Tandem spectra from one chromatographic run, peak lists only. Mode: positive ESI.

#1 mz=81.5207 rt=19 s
79.0181 999

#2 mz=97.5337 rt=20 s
79.0181 999
86.0258 23
88.0233 362

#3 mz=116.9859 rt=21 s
84.9598 999
100.1121 55
102.9703 257

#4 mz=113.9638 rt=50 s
79.0547 25
86.0602 480
90.9478 999
91.0576 183
96.0445 37
96.0810 40
97.0285 21
97.0648 28
108.9584 284
113.9638 341

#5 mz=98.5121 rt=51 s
77.9990 66
87.0042 999
90.9478 144
96.0096 106

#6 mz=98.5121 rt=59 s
77.9990 79
81.0702 35
87.0042 999
90.9478 145
96.0094 92

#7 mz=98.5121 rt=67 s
77.9989 54
81.0699 34
87.0042 999
90.9478 137
96.0094 86

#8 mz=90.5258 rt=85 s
79.0181 999
87.0427 21
88.0232 328

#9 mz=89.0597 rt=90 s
87.0041 999
89.0596 422

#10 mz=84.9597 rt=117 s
84.9598 999
85.0286 61
85.0398 226
85.0479 115
85.0647 63
85.0762 178

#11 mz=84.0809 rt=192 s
84.0445 999
84.0811 290

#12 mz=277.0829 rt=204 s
131.0441 502
277.0836 999

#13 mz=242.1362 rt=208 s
105.0336 688
106.0369 999
107.0390 284
108.0408 222
113.0599 40
163.0755 138
164.0789 483
165.0811 307
166.0835 546
207.1385 24

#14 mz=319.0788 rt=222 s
90.9770 23
120.9869 107
319.0793 999

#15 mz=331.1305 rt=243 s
105.0337 161
113.0591 42
149.0597 999

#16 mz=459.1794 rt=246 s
107.0604 83
123.0552 29
184.0743 26
185.0823 999
201.0771 346
219.0440 36
220.0513 708
221.0587 21
236.0461 773
273.0530 54
307.1192 30
313.0844 21
321.1332 30
327.0648 22
329.1164 201
342.0880 126
357.1115 717
459.1793 61

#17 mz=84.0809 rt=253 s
84.0446 999
84.0557 171
84.0808 370

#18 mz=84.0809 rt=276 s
84.0446 999
84.0558 157
84.0810 456

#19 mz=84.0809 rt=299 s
84.0445 999
84.0557 213
84.0810 595

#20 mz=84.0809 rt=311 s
77.0720 65
84.0810 999

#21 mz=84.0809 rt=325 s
79.9573 63
84.0810 999

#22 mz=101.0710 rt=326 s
101.0347 184
101.0710 999
101.0781 132

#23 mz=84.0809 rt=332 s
78.8826 86
84.0809 999

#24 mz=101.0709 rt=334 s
82.8679 51
101.0710 999

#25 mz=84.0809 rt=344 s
84.0446 999
84.0556 127
84.0808 277

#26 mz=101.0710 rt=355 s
101.0344 389
101.0404 51
101.0709 999
101.1074 101
101.1150 72

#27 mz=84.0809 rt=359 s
84.0446 999
84.0555 220
84.0810 332

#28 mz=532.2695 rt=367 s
263.0466 182
319.1093 403
375.1722 999
431.2346 329
487.2971 215
532.2663 47

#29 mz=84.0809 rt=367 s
82.9618 29
84.0446 999
84.0558 198
84.0810 348

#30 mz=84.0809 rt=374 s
77.3723 84
84.0809 999

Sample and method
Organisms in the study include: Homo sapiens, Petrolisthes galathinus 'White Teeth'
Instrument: Q Exactive
Sample: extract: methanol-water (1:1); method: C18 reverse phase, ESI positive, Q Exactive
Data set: phase2 1000 teeth
